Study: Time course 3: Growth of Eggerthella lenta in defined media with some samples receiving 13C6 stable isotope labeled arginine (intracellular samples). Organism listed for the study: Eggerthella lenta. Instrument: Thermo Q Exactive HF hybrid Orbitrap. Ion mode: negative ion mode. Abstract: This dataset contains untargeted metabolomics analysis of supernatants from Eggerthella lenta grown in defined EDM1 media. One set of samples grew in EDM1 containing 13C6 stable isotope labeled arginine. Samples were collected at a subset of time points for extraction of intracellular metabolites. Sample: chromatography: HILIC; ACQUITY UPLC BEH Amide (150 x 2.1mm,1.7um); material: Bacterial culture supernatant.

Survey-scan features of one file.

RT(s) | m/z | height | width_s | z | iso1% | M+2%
62 | 105.989 | 1.7e7 | 1 | - | - | -
62 | 115.921 | 4.3e6 | 1 | - | - | -
62 | 116.929 | 4.0e6 | 1 | - | - | -
62 | 144.924 | 2.7e6 | 1 | - | - | -
62 | 100.934 | 1.8e6 | 1 | - | - | -
62 | 173.926 | 7.9e5 | 1 | - | - | -
62 | 247.892 | 6.2e5 | 1 | - | - | -
62 | 117.929 | 4.6e5 | 1 | 1 | 6 | -
62 | 90.934 | 3.2e5 | 4 | - | - | -
62 | 244.897 | 3.1e5 | 1 | - | - | -
62 | 145.924 | 2.9e5 | 1 | - | - | -
62 | 248.894 | 2.0e5 | 1 | - | - | -
62 | 114.934 | 1.9e5 | 1 | - | - | -
62 | 101.934 | 1.9e5 | 1 | - | - | -
62 | 209.919 | 1.7e5 | 1 | - | - | -
62 | 203.937 | 1.7e5 | 2 | - | - | -
62 | 246.895 | 1.6e5 | 1 | - | - | -
62 | 106.986 | 1.6e5 | 1 | - | - | -
62 | 107.994 | 1.3e5 | 1 | - | - | -
62 | 142.929 | 1.2e5 | 1 | - | - | -
62 | 92.929 | 1.1e5 | 6 | - | - | -
62 | 163.913 | 1.0e5 | 1 | - | - | -
62 | 117.919 | 1.0e5 | 2 | - | - | -
62 | 250.892 | 9.8e4 | 1 | - | - | -
62 | 98.939 | 9.7e4 | 1 | - | - | -
62 | 118.927 | 9.4e4 | 1 | - | - | -
62 | 60.976 | 9.0e4 | 1 | - | - | -
63 | 241.899 | 1.6e7 | 2 | 1 | 1 | -
63 | 190.929 | 7.9e6 | 5 | 1 | 3 | 5
63 | 146.939 | 5.5e6 | 5 | 1 | 2 | 1
63 | 195.906 | 1.8e6 | 2 | - | - | -
63 | 224.909 | 1.1e6 | 4 | - | - | -
63 | 239.904 | 1.0e6 | 2 | - | - | -
63 | 183.898 | 1.0e6 | 2 | - | - | -
63 | 207.919 | 1.0e6 | 3 | - | - | -
63 | 102.949 | 8.7e5 | 15 | - | - | -
63 | 336.859 | 6.9e5 | 3 | - | - | -
63 | 130.087 | 6.6e5 | 4 | 1 | 5 | -
63 | 185.896 | 6.3e5 | 2 | - | - | -
63 | 240.902 | 5.7e5 | 4 | - | - | -
63 | 232.931 | 4.3e5 | 9 | - | - | -
63 | 362.876 | 4.2e5 | 14 | 1 | 29 | -
63 | 128.035 | 3.4e5 | 2 | - | - | -
63 | 137.905 | 3.1e5 | 2 | - | - | -
63 | 163.929 | 3.0e5 | 2 | - | - | -
63 | 189.932 | 2.8e5 | 15 | - | - | -
63 | 228.970 | 2.6e5 | 5 | - | - | -
63 | 164.072 | 1.9e5 | 5 | 1 | 10 | -
63 | 194.924 | 1.8e5 | 15 | - | - | -
63 | 338.860 | 1.8e5 | 7 | - | - | -
63 | 240.911 | 1.7e5 | 4 | - | - | -
63 | 148.919 | 1.7e5 | 11 | - | - | -
63 | 145.942 | 1.7e5 | 14 | 1 | 16 | 70
63 | 60.475 | 1.6e5 | 2 | - | - | -
63 | 213.917 | 1.4e5 | 4 | - | - | -
63 | 353.849 | 1.2e5 | 5 | - | - | -
63 | 60.476 | 1.2e5 | 2 | - | - | -
63 | 180.919 | 1.2e5 | 3 | - | - | -
63 | 370.839 | 1.1e5 | 2 | - | - | -
63 | 307.856 | 1.1e5 | 7 | - | - | -
63 | 285.900 | 1.1e5 | 2 | - | - | -
63 | 149.913 | 1.1e5 | 2 | - | - | -
63 | 265.911 | 1.1e5 | 2 | - | - | -
63 | 193.911 | 1.1e5 | 2 | - | - | -
63 | 321.872 | 1.0e5 | 3 | - | - | -
63 | 230.967 | 9.8e4 | 5 | - | - | -
63 | 210.917 | 9.7e4 | 3 | - | - | -
63 | 290.854 | 9.7e4 | 2 | - | - | -
63 | 390.871 | 9.1e4 | 34 | - | - | -
63 | 231.932 | 4.0e6 | 58 | - | - | -
63 | 187.942 | 7.0e5 | 58 | - | - | -
63 | 229.937 | 2.2e5 | 7 | - | - | -
63 | 186.906 | 1.3e5 | 3 | - | - | -
63 | 138.020 | 1.2e5 | 2 | - | - | -
63 | 140.986 | 8.7e4 | 4 | - | - | -
64 | 248.922 | 6.5e5 | 10 | - | - | -
64 | 134.865 | 5.5e5 | 10 | - | - | -
64 | 68.996 | 2.0e5 | 5 | - | - | -
64 | 212.075 | 5.6e6 | 21 | 1 | 10 | 5
64 | 130.051 | 1.1e5 | 4 | - | - | -
65 | 121.030 | 2.1e5 | 16 | 1 | 8 | -
65 | 92.007 | 8.9e4 | 82 | - | - | -
67 | 242.176 | 8.0e5 | 2 | - | - | -
67 | 100.934 | 7.4e5 | 4 | - | - | -
67 | 159.887 | 2.5e5 | 5 | - | - | -
67 | 136.863 | 2.0e5 | 10 | - | - | -
67 | 265.148 | 1.7e5 | 3 | - | - | -
67 | 161.885 | 1.5e5 | 5 | - | - | -
67 | 210.884 | 1.2e5 | 2 | - | - | -
67 | 112.986 | 7.8e6 | 3 | 1 | 2 | -
67 | 235.926 | 1.5e6 | 4 | 1 | 4 | 1
67 | 68.996 | 1.2e6 | 2 | - | - | -
67 | 117.019 | 1.0e6 | 3 | 1 | 4 | -
67 | 299.919 | 5.3e5 | 3 | - | - | -
67 | 325.184 | 3.3e5 | 3 | 1 | 18 | -
67 | 215.869 | 2.8e5 | 3 | - | - | -
67 | 225.897 | 2.6e5 | 3 | - | - | -
67 | 292.896 | 2.4e5 | 3 | - | - | -
67 | 311.169 | 1.9e5 | 3 | - | - | -
67 | 252.916 | 1.9e5 | 4 | - | - | -
67 | 217.866 | 1.7e5 | 3 | - | - | -
67 | 242.888 | 1.6e5 | 4 | - | - | -
67 | 233.930 | 1.5e5 | 7 | - | - | -
67 | 339.200 | 1.4e5 | 2 | - | - | -
67 | 241.914 | 1.1e5 | 3 | - | - | -
67 | 96.970 | 9.7e4 | 4 | - | - | -
68 | 128.035 | 9.2e5 | 8 | 1 | 6 | -
68 | 116.035 | 7.3e5 | 7 | 1 | 4 | 3
68 | 100.934 | 5.6e5 | 6 | - | - | -
68 | 130.051 | 2.0e5 | 6 | 1 | 10 | -
68 | 129.056 | 1.6e5 | 10 | - | - | -
68 | 156.013 | 1.5e5 | 9 | - | - | -
68 | 210.060 | 1.4e5 | 7 | - | - | -
68 | 102.020 | 1.4e5 | 6 | - | - | -
68 | 265.851 | 1.2e5 | 5 | - | - | -
68 | 205.840 | 1.2e5 | 4 | - | - | -
68 | 265.877 | 1.0e5 | 4 | - | - | -
68 | 207.837 | 9.9e4 | 3 | - | - | -
69 | 91.004 | 3.0e6 | 10 | - | - | -
69 | 255.822 | 3.8e5 | 3 | - | - | -
69 | 257.819 | 3.7e5 | 3 | - | - | -
69 | 130.944 | 2.1e5 | 5 | - | - | -
69 | 226.909 | 1.5e5 | 10 | - | - | -
69 | 197.808 | 1.4e5 | 5 | - | - | -
69 | 98.025 | 1.3e5 | 10 | - | - | -
69 | 282.841 | 1.2e5 | 3 | - | - | -
69 | 87.009 | 1.2e5 | 11 | - | - | -
69 | 195.811 | 1.2e5 | 3 | - | - | -
69 | 259.816 | 1.1e5 | 4 | - | - | -
69 | 219.845 | 1.0e5 | 4 | - | - | -
69 | 222.830 | 1.0e5 | 3 | - | - | -
69 | 224.827 | 9.1e4 | 3 | - | - | -
69 | 117.019 | 8.7e5 | 5 | 1 | 5 | -
69 | 170.884 | 1.3e5 | 11 | - | - | -
69 | 160.842 | 8.9e4 | 5 | - | - | -
70 | 116.035 | 6.4e5 | 5 | - | - | -
70 | 118.051 | 1.7e5 | 54 | - | - | -
71 | 61.988 | 2.8e6 | 4 | - | - | -
71 | 103.920 | 9.9e4 | 4 | - | - | -
74 | 241.899 | 7.6e6 | 9 | 1 | 2 | -
74 | 61.988 | 5.3e6 | 6 | - | - | -
74 | 207.919 | 8.0e5 | 7 | - | - | -
74 | 195.906 | 7.0e5 | 9 | 1 | 2 | -
74 | 239.904 | 5.1e5 | 9 | - | - | -
74 | 163.929 | 2.3e5 | 6 | - | - | -
74 | 213.917 | 9.7e4 | 10 | - | - | -
75 | 188.933 | 4.6e5 | 16 | - | - | -
75 | 240.911 | 2.9e5 | 4 | - | - | -
75 | 140.986 | 2.2e5 | 5 | - | - | -
75 | 349.867 | 1.3e5 | 51 | - | - | -
75 | 109.030 | 1.1e5 | 25 | 1 | 10 | -
75 | 130.087 | 3.7e5 | 12 | 1 | 7 | -
75 | 116.072 | 1.7e5 | 15 | 1 | 5 | -
76 | 228.970 | 1.9e5 | 36 | - | - | -
78 | 117.019 | 4.3e5 | 6 | - | - | -
80 | 61.988 | 2.4e6 | 13 | - | - | -
80 | 242.176 | 1.2e6 | 3 | 1 | 14 | -
81 | 91.004 | 2.7e6 | 12 | - | - | -
81 | 116.035 | 5.0e5 | 9 | - | - | -
83 | 228.161 | 2.1e5 | 3 | - | - | -
85 | 214.145 | 1.1e5 | 3 | - | - | -
86 | 187.098 | 1.3e5 | 3 | - | - | -
88 | 91.004 | 2.8e6 | 11 | - | - | -
88 | 117.019 | 6.4e5 | 30 | - | - | -
88 | 128.035 | 5.9e5 | 6 | - | - | -
88 | 129.056 | 1.2e5 | 56 | - | - | -
89 | 68.996 | 1.7e5 | 12 | - | - | -
91 | 102.949 | 3.8e5 | 6 | - | - | -
91 | 366.858 | 1.1e5 | 81 | - | - | -
96 | 91.004 | 2.9e6 | 9 | - | - | -
96 | 61.988 | 2.1e6 | 7 | - | - | -
96 | 186.114 | 2.9e5 | 4 | 1 | 12 | -
98 | 82.954 | 1.3e5 | 5 | - | - | -
98 | 61.988 | 1.7e6 | 3 | - | - | -
100 | 102.949 | 3.6e5 | 7 | - | - | -
103 | 91.004 | 2.6e6 | 5 | - | - | -
103 | 165.019 | 4.9e5 | 3 | 1 | 9 | -
103 | 116.929 | 3.5e5 | 4 | - | - | -
105 | 61.988 | 2.3e6 | 5 | - | - | -
105 | 172.098 | 1.5e5 | 4 | 1 | 6 | -
106 | 137.036 | 2.5e5 | 4 | 1 | 7 | -
108 | 116.929 | 3.6e5 | 6 | - | - | -
109 | 128.036 | 2.9e5 | 4 | - | - | -
110 | 61.988 | 2.1e6 | 3 | - | - | -
110 | 117.019 | 6.4e5 | 8 | - | - | -
110 | 116.035 | 5.1e5 | 6 | - | - | -
110 | 130.051 | 1.2e5 | 28 | - | - | -
112 | 128.036 | 4.0e5 | 3 | - | - | -
113 | 61.988 | 2.8e6 | 12 | - | - | -
113 | 91.004 | 2.8e6 | 7 | - | - | -
113 | 116.929 | 3.5e5 | 17 | - | - | -
113 | 61.988 | 2.2e6 | 3 | - | - | -
113 | 162.839 | 9.5e4 | 42 | - | - | -
114 | 116.035 | 4.2e5 | 15 | - | - | -
122 | 103.920 | 9.8e4 | 5 | - | - | -
123 | 61.988 | 2.9e6 | 2 | - | - | -
124 | 241.899 | 8.4e6 | 8 | 1 | 2 | 20
124 | 214.880 | 4.3e6 | 67 | 1 | 2 | 32
124 | 195.906 | 7.3e5 | 7 | 1 | 2 | 2
124 | 245.895 | 6.4e5 | 8 | - | - | -
